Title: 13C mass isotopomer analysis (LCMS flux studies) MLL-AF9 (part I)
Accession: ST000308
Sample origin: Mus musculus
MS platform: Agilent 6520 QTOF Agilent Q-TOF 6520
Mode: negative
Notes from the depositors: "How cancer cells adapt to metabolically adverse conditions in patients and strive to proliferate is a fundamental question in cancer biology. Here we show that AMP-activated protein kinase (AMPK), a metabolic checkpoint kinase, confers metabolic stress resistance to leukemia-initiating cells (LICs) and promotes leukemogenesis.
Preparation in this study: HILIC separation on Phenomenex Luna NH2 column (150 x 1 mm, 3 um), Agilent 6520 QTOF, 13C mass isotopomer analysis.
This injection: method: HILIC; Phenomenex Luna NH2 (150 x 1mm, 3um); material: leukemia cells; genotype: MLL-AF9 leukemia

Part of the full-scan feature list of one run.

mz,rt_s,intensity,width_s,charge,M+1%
301.218,189,2.8e3,15,-,-
257.143,189,2.1e3,10,-,-
313.192,189,1.6e3,7,-,-
263.258,189,1.4e3,10,-,-
767.499,189,1.3e3,10,-,-
236.173,189,1.2e3,11,-,-
360.122,189,1.2e3,26,-,-
688.416,189,1.2e3,10,-,-
259.244,190,3.0e3,15,-,-
257.138,190,2.4e3,14,-,-
409.367,190,2.3e3,18,-,-
541.337,190,1.9e3,15,1,55
544.378,190,1.9e3,7,-,-
211.079,190,1.6e3,46,-,-
236.179,190,1.3e3,10,-,-
323.255,190,1.2e3,5,-,-
267.232,191,4.2e3,13,1,21
744.502,191,2.3e3,22,-,-
711.502,191,2.1e3,16,-,-
665.441,191,1.7e3,9,-,-
367.348,191,1.7e3,18,-,-
437.292,191,1.7e3,11,-,-
221.052,191,1.3e3,11,-,-
403.312,192,3.2e3,19,-,-
710.487,192,2.0e3,4,-,-
419.325,192,2.0e3,26,-,-
724.487,192,1.6e3,27,1,58
838.552,192,1.6e3,16,-,-
480.176,192,1.5e3,24,-,-
809.548,192,1.2e3,12,-,-
490.320,193,2.2e3,20,-,-
791.538,193,2.0e3,29,-,-
345.091,193,1.7e3,13,-,-
491.325,193,1.5e3,36,-,-
195.137,194,3.9e3,15,-,-
337.232,194,2.5e3,33,-,-
261.251,194,2.0e3,15,-,-
703.539,194,1.9e3,58,-,-
513.324,194,1.8e3,12,-,-
535.306,194,1.3e3,14,-,-
208.071,194,1.3e3,23,-,-
121.029,195,4.4e3,14,-,-
239.198,195,1.9e3,15,-,-
601.232,195,1.8e3,31,-,-
736.485,196,4.2e3,4,1,62
466.158,196,2.9e3,12,1,46
556.275,196,2.6e3,9,-,-
258.920,196,1.6e3,46,-,-
813.526,196,1.2e3,8,-,-
223.133,197,2.3e3,14,-,-
319.232,197,2.3e3,4,-,-
673.483,197,2.2e3,42,1,53
269.139,197,2.0e3,17,-,-
533.287,197,2.0e3,17,-,-
447.134,197,2.0e3,17,-,-
245.042,197,1.6e3,27,-,-
776.538,197,1.5e3,16,-,-
439.288,197,1.5e3,5,-,-
445.344,197,1.3e3,13,-,-
617.486,197,1.3e3,20,-,-
512.313,198,4.7e3,15,-,-
531.275,198,1.9e3,17,-,-
353.047,199,5.6e3,15,1,26
709.504,199,4.0e3,39,-,-
452.338,199,3.0e3,25,-,-
391.353,199,2.8e3,18,-,-
780.529,199,1.9e3,13,1,58
734.529,199,1.8e3,37,-,-
466.165,200,2.6e3,6,-,-
271.153,200,1.9e3,16,-,-
485.283,200,1.4e3,7,-,-
445.353,200,1.2e3,8,-,-
760.536,201,3.6e3,26,-,-
768.545,202,3.7e3,69,-,-
134.047,202,2.7e3,22,-,-
225.184,202,2.2e3,12,-,-
413.246,202,1.7e3,16,-,-
411.379,202,1.5e3,20,-,-
447.345,202,1.3e3,21,-,-
278.054,203,5.2e3,32,-,-
256.058,203,4.4e3,34,1,19
733.530,203,3.6e3,35,-,-
241.145,203,2.2e3,16,-,-
368.245,203,1.7e3,44,-,-
813.534,203,1.2e3,23,-,-
840.539,203,1.2e3,7,-,-
237.181,203,1.2e3,6,-,-
340.328,204,2.5e3,22,-,-
258.060,204,2.1e3,20,-,-
391.347,204,2.0e3,7,-,-
619.439,204,1.5e3,48,-,-
247.169,204,1.5e3,21,-,-
761.528,204,1.5e3,21,-,-
679.543,204,1.3e3,25,-,-
715.482,204,1.3e3,8,-,-
516.153,204,1.3e3,42,-,-
765.397,204,1.2e3,16,1,58
355.203,204,1.2e3,18,-,-
759.542,205,5.1e3,30,-,-
319.227,205,2.3e3,14,-,-
443.236,205,1.8e3,15,-,-
888.534,205,1.3e3,12,-,-
481.259,206,4.8e3,19,-,-
732.517,206,3.0e3,39,-,-
836.565,206,1.7e3,15,-,-
482.271,206,1.5e3,19,-,-
610.416,206,1.4e3,10,-,-
523.110,206,1.3e3,56,-,-
330.977,206,1.2e3,36,-,-
804.522,206,1.2e3,28,-,-
464.324,207,1.3e3,12,-,-
436.285,207,1.3e3,4,-,-
469.293,207,1.3e3,22,-,-
735.521,208,5.5e3,32,-,-
335.233,208,5.2e3,18,1,25
825.575,208,2.7e3,52,-,-
325.170,208,2.4e3,58,1,25
295.225,208,2.1e3,32,-,-
808.554,208,1.7e3,34,-,-
838.543,209,2.8e3,26,-,-
753.553,209,2.6e3,66,-,-
269.214,209,2.5e3,9,-,-
697.173,209,1.7e3,46,-,-
211.133,209,1.6e3,20,-,-
780.538,209,1.6e3,6,-,-
130.992,209,1.5e3,66,-,-
723.498,209,1.5e3,8,-,-
211.077,209,1.2e3,4,-,-
696.175,209,1.2e3,48,-,-
715.185,209,1.2e3,58,-,-
848.616,210,2.5e3,87,-,-
862.573,210,1.5e3,36,-,-
193.053,210,1.5e3,26,-,-
311.171,210,1.5e3,7,-,-
299.199,211,1.9e3,13,-,-
710.511,211,1.8e3,25,-,-
383.291,211,1.3e3,19,-,-
773.153,211,1.3e3,49,-,-
345.136,212,3.6e3,12,1,26
758.531,212,2.8e3,56,-,-
369.240,212,2.3e3,53,1,33
829.285,212,1.6e3,98,1,66
839.541,212,1.5e3,32,-,-
391.288,213,2.8e3,79,-,-
257.176,213,1.8e3,18,-,-
396.276,214,2.0e3,57,-,-
849.590,214,1.4e3,16,-,-
326.036,214,1.3e3,43,-,-
193.158,214,1.3e3,26,-,-
466.160,215,2.4e3,12,1,49
365.245,215,1.4e3,7,-,-
630.386,215,1.3e3,25,-,-
327.030,216,2.7e3,72,-,-
269.213,216,1.6e3,9,-,-
297.164,216,1.6e3,18,-,-
197.153,216,1.3e3,35,-,-
392.288,216,1.2e3,37,-,-
176.044,218,1.6e3,54,-,-
499.375,218,1.6e3,21,1,40
754.547,218,1.2e3,18,-,-
329.151,219,4.5e3,26,1,28
716.501,219,1.3e3,27,-,-
220.145,219,1.2e3,28,-,-
875.526,219,1.2e3,38,-,-
714.188,219,1.2e3,42,-,-
284.091,220,1.4e3,19,-,-
581.073,220,1.2e3,97,-,-
271.225,221,3.1e3,33,-,-
662.475,221,2.0e3,25,-,-
284.089,221,1.5e3,30,-,-
695.475,221,1.5e3,22,1,40
434.265,221,1.2e3,21,-,-
723.509,222,3.5e3,22,-,-
807.562,222,1.7e3,23,-,-
724.501,222,1.7e3,33,-,-
749.523,223,5.1e3,27,-,-
780.522,223,3.4e3,30,1,63
185.153,223,3.3e3,25,-,-
221.153,223,2.1e3,30,-,-
427.320,223,1.8e3,21,-,-
188.045,223,1.7e3,30,-,-
725.507,223,1.5e3,21,-,-
813.544,223,1.4e3,23,-,-
794.561,223,1.3e3,40,-,-
682.584,223,1.2e3,20,-,-
237.084,224,3.5e3,16,-,-
806.544,224,2.2e3,25,-,-
441.330,224,2.0e3,19,1,42
465.332,224,1.7e3,8,-,-
261.056,224,1.6e3,96,-,-
688.490,225,3.4e3,29,1,52
181.064,225,1.4e3,34,-,-
834.592,225,1.2e3,32,-,-
776.540,226,3.0e3,31,-,-
212.088,226,1.9e3,17,-,-
724.512,226,1.7e3,15,-,-
398.286,226,1.6e3,25,-,-
796.446,227,2.0e3,17,-,-
851.531,227,1.8e3,24,-,-
242.078,227,1.6e3,6,-,-
729.554,227,1.2e3,19,-,-
901.544,228,2.6e3,43,1,56
825.557,228,2.0e3,14,-,-
211.080,228,1.7e3,20,-,-
798.519,229,3.1e3,12,-,-
224.164,229,3.0e3,23,-,-
393.368,229,2.2e3,23,-,-
888.564,229,1.9e3,36,-,-
833.599,229,1.5e3,20,-,-
398.290,229,1.2e3,11,-,-
838.560,230,3.6e3,30,-,-
445.131,230,2.3e3,36,-,-
312.158,230,1.8e3,30,-,-
241.152,230,1.3e3,13,-,-
236.172,230,1.2e3,9,-,-
742.506,231,2.5e3,6,-,-
321.075,231,2.3e3,42,-,-
674.510,231,2.0e3,42,1,52
236.105,231,1.7e3,27,-,-
859.618,231,1.2e3,11,-,-
852.536,231,1.2e3,27,-,-
491.342,232,1.5e3,12,-,-
395.095,232,1.4e3,5,1,38
795.533,232,1.3e3,6,-,-
767.505,233,5.6e3,28,-,-
822.459,233,2.4e3,18,-,-
138.019,233,2.2e3,21,-,-
877.543,233,2.1e3,35,-,-
365.246,233,1.7e3,24,-,-
463.351,234,3.8e3,45,-,-
839.558,234,2.0e3,34,-,-
323.068,234,1.6e3,16,-,-
386.824,234,1.2e3,31,-,-
864.543,235,3.3e3,36,1,56
136.016,235,1.9e3,17,-,-
799.546,236,3.9e3,46,1,57
824.463,236,2.1e3,15,-,-
236.176,236,1.2e3,9,-,-
151.041,237,1.7e3,23,-,-
716.517,237,1.4e3,34,-,-
814.529,238,5.3e3,29,1,51
211.082,238,2.6e3,8,-,-
806.516,238,1.6e3,14,-,-
464.349,238,1.3e3,29,-,-
168.066,239,3.2e3,27,-,-
855.505,239,1.8e3,19,1,61
465.346,239,1.7e3,17,-,-
388.820,239,1.6e3,37,-,-
187.129,239,1.5e3,20,-,-
215.127,239,1.4e3,33,-,-
124.992,239,1.4e3,16,-,-
487.399,240,2.7e3,37,-,-
805.487,240,2.7e3,21,-,-
124.990,240,1.3e3,16,-,-
701.569,241,1.8e3,8,-,-
253.144,242,5.2e3,27,-,-
199.168,242,1.6e3,11,-,-
492.337,242,1.2e3,8,-,-
840.542,243,3.1e3,51,1,64
351.219,243,2.0e3,31,-,-
221.080,243,1.9e3,20,-,-
831.500,243,1.5e3,86,-,-
515.281,243,1.2e3,16,-,-
403.321,243,1.2e3,13,-,-
209.151,244,2.9e3,34,-,-
335.220,244,2.2e3,32,-,-
720.217,244,1.2e3,10,-,-
171.011,245,2.0e3,20,-,-
903.558,245,1.8e3,66,1,54
236.181,246,1.4e3,9,-,-
702.570,246,1.4e3,40,-,-
733.508,246,1.2e3,31,-,-
488.401,246,1.2e3,24,-,-
213.149,247,2.0e3,13,-,-
879.559,248,2.3e3,54,-,-
391.049,249,2.6e3,35,-,-
465.336,249,1.7e3,9,-,-
315.251,249,1.4e3,31,-,-
286.099,250,3.3e3,62,-,-
207.011,250,2.2e3,16,-,-
275.053,250,1.8e3,66,-,-
336.089,250,1.4e3,35,-,-
535.218,250,1.4e3,19,1,48
553.190,250,1.3e3,13,-,-
393.047,250,1.2e3,28,-,-
199.131,251,1.8e3,30,-,-
176.045,251,1.4e3,54,-,-
613.185,251,1.4e3,9,-,-
667.189,252,1.7e3,24,1,43
243.188,252,1.2e3,7,-,-
386.820,252,1.2e3,50,-,-
194.048,253,5.8e3,28,-,-
211.085,253,3.0e3,27,-,-
272.102,253,2.3e3,45,-,-
371.068,254,3.0e3,31,-,-
880.558,254,1.3e3,45,-,-
256.235,254,1.3e3,35,-,-
74.007,256,3.5e3,29,-,-
539.322,256,1.7e3,36,-,-
613.192,256,1.5e3,9,1,54
419.083,256,1.4e3,15,-,-
408.156,257,2.1e3,54,1,33
171.058,257,2.0e3,29,-,-
166.030,257,1.8e3,33,-,-
177.090,257,1.5e3,37,-,-
359.116,258,5.2e3,73,-,-
249.112,258,3.4e3,37,-,-
93.034,258,1.8e3,58,-,-
760.513,258,1.3e3,12,-,-
389.303,259,4.5e3,54,1,32
173.116,259,2.6e3,58,-,-
545.452,259,1.6e3,52,-,-
853.274,259,1.5e3,48,-,-
347.094,259,1.3e3,7,-,-
433.137,259,1.2e3,38,-,-
701.582,260,2.1e3,42,-,-
463.343,260,1.7e3,14,-,-
741.512,260,1.2e3,5,-,-
793.307,261,2.5e3,63,-,-
327.032,261,2.0e3,43,-,-
370.071,261,1.5e3,32,-,-
661.198,261,1.4e3,39,-,-
201.113,261,1.3e3,23,-,-
601.232,262,4.6e3,64,-,-
287.096,262,1.6e3,17,-,-
613.184,262,1.2e3,19,-,-
117.033,263,1.8e3,33,-,-
720.217,263,1.5e3,44,-,-
349.081,263,1.3e3,26,-,-
467.152,264,4.7e3,13,-,-
345.097,264,4.5e3,29,-,-
881.523,264,2.9e3,74,1,64
660.200,264,2.7e3,52,-,-
481.173,264,1.9e3,51,1,28
360.119,264,1.8e3,54,-,-
544.448,265,4.8e3,48,-,-
211.081,265,3.2e3,37,-,-
621.295,265,2.4e3,48,-,-
539.140,265,2.0e3,56,1,53
223.028,265,1.9e3,38,-,-
543.103,265,1.7e3,38,1,52
702.580,265,1.2e3,14,-,-
243.176,265,1.2e3,5,-,-
719.216,266,2.6e3,56,-,-
741.508,266,1.2e3,4,-,-
762.556,267,2.0e3,5,-,-
794.308,267,1.6e3,61,1,63
768.542,267,1.2e3,55,-,-
526.144,268,4.3e3,50,1,53
493.342,268,1.7e3,14,-,-
277.154,268,1.6e3,32,-,-
479.099,268,1.3e3,16,-,-
467.159,269,5.1e3,44,-,-
602.233,270,1.4e3,62,-,-
539.326,270,1.3e3,25,-,-
467.154,271,4.4e3,7,-,-
396.087,271,2.0e3,14,-,-
825.560,271,1.3e3,65,-,-
568.493,272,1.6e3,38,-,-
794.548,272,1.4e3,28,-,-
347.089,272,1.2e3,10,-,-
129.088,273,3.6e3,20,-,-
659.198,274,4.7e3,53,-,-
61.988,274,2.4e3,31,-,-
199.168,274,1.8e3,64,-,-
241.214,274,1.3e3,19,-,-
147.044,275,4.8e3,26,-,-
137.024,275,1.7e3,26,-,-
159.100,276,1.7e3,34,-,-
433.260,276,1.4e3,36,-,-
263.138,276,1.3e3,46,-,-
185.115,277,1.5e3,60,-,-
907.535,277,1.3e3,52,-,-
351.216,278,1.6e3,24,-,-
492.341,279,3.9e3,43,-,-
493.338,279,2.1e3,41,-,-
673.249,279,1.2e3,69,-,-
546.128,280,2.7e3,28,1,34
752.539,280,1.8e3,6,-,-
236.178,280,1.6e3,36,-,-
117.074,281,1.8e3,21,-,-
419.088,281,1.3e3,44,-,-
311.166,281,1.2e3,19,-,-
223.026,282,1.5e3,17,-,-
445.136,282,1.2e3,7,-,-
345.097,283,3.5e3,16,-,-
468.156,283,1.9e3,51,-,-
360.120,283,1.6e3,22,-,-
741.523,283,1.5e3,24,-,-
261.053,283,1.3e3,19,-,-
388.816,283,1.2e3,15,-,-
527.314,285,1.2e3,47,-,-
824.555,286,1.9e3,37,-,-
287.098,286,1.6e3,21,-,-
205.087,286,1.3e3,26,-,-
130.082,287,2.8e3,10,-,-
289.057,288,3.0e3,8,-,-
204.084,288,2.4e3,21,-,-
256.230,288,1.5e3,11,-,-
349.080,288,1.3e3,22,-,-
